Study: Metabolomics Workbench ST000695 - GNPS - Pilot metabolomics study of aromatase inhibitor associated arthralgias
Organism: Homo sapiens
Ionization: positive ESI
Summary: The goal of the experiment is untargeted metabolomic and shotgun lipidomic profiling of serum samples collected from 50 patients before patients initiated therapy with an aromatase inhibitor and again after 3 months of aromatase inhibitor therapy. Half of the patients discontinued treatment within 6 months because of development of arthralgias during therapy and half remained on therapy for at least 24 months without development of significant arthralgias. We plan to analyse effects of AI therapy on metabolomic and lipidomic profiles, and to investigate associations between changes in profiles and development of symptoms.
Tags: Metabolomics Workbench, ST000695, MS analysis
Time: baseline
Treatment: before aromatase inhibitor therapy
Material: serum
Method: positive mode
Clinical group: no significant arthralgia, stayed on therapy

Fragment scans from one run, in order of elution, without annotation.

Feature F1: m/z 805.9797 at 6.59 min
184.0734:53 185.0763:5 784.5813:91 785.5853:100 786.5870:23

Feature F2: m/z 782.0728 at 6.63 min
125.0008:3 184.0730:100 185.0767:4 732.5992:2 758.5663:2 759.5648:7 760.5677:9 761.5754:7 780.5441:2

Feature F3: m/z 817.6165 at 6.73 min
184.0737:100 185.0764:11 551.3292:3 758.5662:6 759.5678:75 808.5780:45 809.5862:33

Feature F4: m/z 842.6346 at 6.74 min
184.0735:12 784.5825:100 842.6224:28

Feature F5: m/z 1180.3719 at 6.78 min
184.0728:34 734.5630:21 742.5768:16 757.6171:19 758.5715:33 758.6146:21 760.5840:100 761.5831:33 766.5742:16 768.5779:37 768.5999:15 769.5881:36 772.5820:29 773.5956:17 782.5666:27 784.5837:43 785.5962:13 790.5745:11 792.5814:47 793.5883:17 794.5967:40 795.6088:11 806.5604:15 808.5915:67 810.6017:11 816.5905:11 818.6092:13 1180.3564:68

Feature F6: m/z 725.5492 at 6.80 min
203.1799:5 204.1829:3 266.2855:4 267.2896:3 269.2274:3 270.2294:4 279.2668:5 280.2723:4 361.2735:84 362.2772:100 364.2611:56 365.2639:44 439.3010:2 484.2805:7 485.2856:12 583.5071:4 584.5114:59 707.5173:7

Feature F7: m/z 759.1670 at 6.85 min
124.9998:3 184.0731:100 185.0761:8

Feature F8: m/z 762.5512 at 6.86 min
125.0002:4 184.0728:100 185.0759:51 186.0775:23 385.2734:2 760.1353:10

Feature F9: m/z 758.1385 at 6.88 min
125.0000:3 184.0735:100

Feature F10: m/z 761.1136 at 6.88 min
86.0982:3 125.0006:6 184.0734:100 185.0760:5 758.1386:4

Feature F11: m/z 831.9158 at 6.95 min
184.0730:50 185.0750:4 773.5877:2 810.5953:100 811.5989:97 812.6030:13

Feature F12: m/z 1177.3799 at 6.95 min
184.0732:12 734.5668:5 748.5725:4 758.5748:7 760.5834:100 761.5844:17 762.5860:4 768.5803:2 770.5969:3 774.5893:2 782.5612:11 783.5672:3 783.5879:3 784.5789:8 784.6133:3 786.5740:5 786.6021:16 787.5969:7 808.5839:11 810.5960:31 811.5978:11 812.6124:2 832.5736:6 833.5946:6 834.5922:46 835.5976:6 1177.3701:20

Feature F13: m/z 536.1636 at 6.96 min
73.0482:2 147.0654:9 149.0444:6 207.0318:2 221.0842:5 223.0626:3 265.0205:3 281.0506:82 299.0623:15 326.9647:14 341.0179:10 344.9774:2 415.0350:26 503.1067:33 519.1364:25 536.1644:100

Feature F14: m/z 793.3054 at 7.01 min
184.0729:39 651.5364:21 652.5325:100 664.9331:2 758.5636:11 782.5811:9 786.5989:13 788.6058:4

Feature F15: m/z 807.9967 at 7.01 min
184.0735:52 185.0755:5 786.5969:92 787.6015:100 788.6016:19

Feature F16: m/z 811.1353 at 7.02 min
125.0000:3 184.0733:100 185.0761:2 808.0017:3

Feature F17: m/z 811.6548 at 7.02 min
86.0981:2 125.0001:5 184.0730:100 185.0761:36 808.9938:12

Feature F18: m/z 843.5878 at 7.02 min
124.9983:2 184.0737:82 185.0751:18 187.7999:4 507.3788:16 524.3689:4 628.5244:9 784.5777:10 785.5521:5 785.5916:62 786.6089:8 811.5717:23 811.5991:100 834.5847:9 834.6103:55 835.5978:85 843.5792:49

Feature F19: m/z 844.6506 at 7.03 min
184.0733:11 786.5971:100 844.6452:19

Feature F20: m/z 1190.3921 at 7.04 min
184.0733:11 749.5033:6 749.5320:3 760.5823:13 771.6180:3 774.6108:7 782.5560:3 786.5946:100 787.6017:18 788.5967:3 789.6170:2 808.5755:93 809.5989:6 810.5941:11 834.5665:2 834.6012:7 1190.3771:44

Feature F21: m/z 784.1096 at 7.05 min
124.9993:3 184.0733:100 185.0773:4 760.5780:5 761.5872:6 762.5807:4 762.6066:2 763.5940:5

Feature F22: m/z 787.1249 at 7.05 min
86.0981:3 125.0004:7 184.0730:100 185.0756:5 524.3689:2 784.0710:5

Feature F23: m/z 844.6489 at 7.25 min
184.0735:11 786.5978:100 844.6432:22

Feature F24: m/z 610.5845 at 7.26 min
59.0623:21 264.2693:2 283.2635:1 311.2623:1 312.2667:1 313.2680:1 338.2738:1 339.2791:1 355.0739:1 516.5168:1 534.5223:3 552.5315:2 575.4919:10 593.4981:2 608.6373:1 610.5856:100

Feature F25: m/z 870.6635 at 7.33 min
184.0734:11 812.6133:100 870.6594:25

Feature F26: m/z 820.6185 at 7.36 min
184.0732:20 762.5953:14 817.9803:1 820.6156:100

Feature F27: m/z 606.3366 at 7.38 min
159.0804:5 213.1639:5 215.1430:14 216.1464:11 223.0521:36 224.0553:18 241.0624:9 242.0653:5 243.1749:6 244.1785:5 271.2060:26 272.2094:38 279.1149:100 280.1180:81 297.1256:15 298.1292:12 335.1773:59 336.1813:80 343.0856:11 344.0893:10 361.0960:7 362.0989:6 400.1518:6 438.1334:6 493.1890:6 494.1919:15 550.2547:28 604.3745:9

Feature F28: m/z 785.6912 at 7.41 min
86.0982:3 125.0003:7 184.0731:100 184.9615:3 767.6390:19 783.1268:10

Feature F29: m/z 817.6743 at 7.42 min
184.0733:30 465.3475:2 758.5191:2 758.5766:2 759.6310:90 817.6696:100

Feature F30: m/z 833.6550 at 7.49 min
184.0721:2 650.5797:12 774.5722:21 775.6098:1 788.6130:1 811.6660:1 833.6442:100
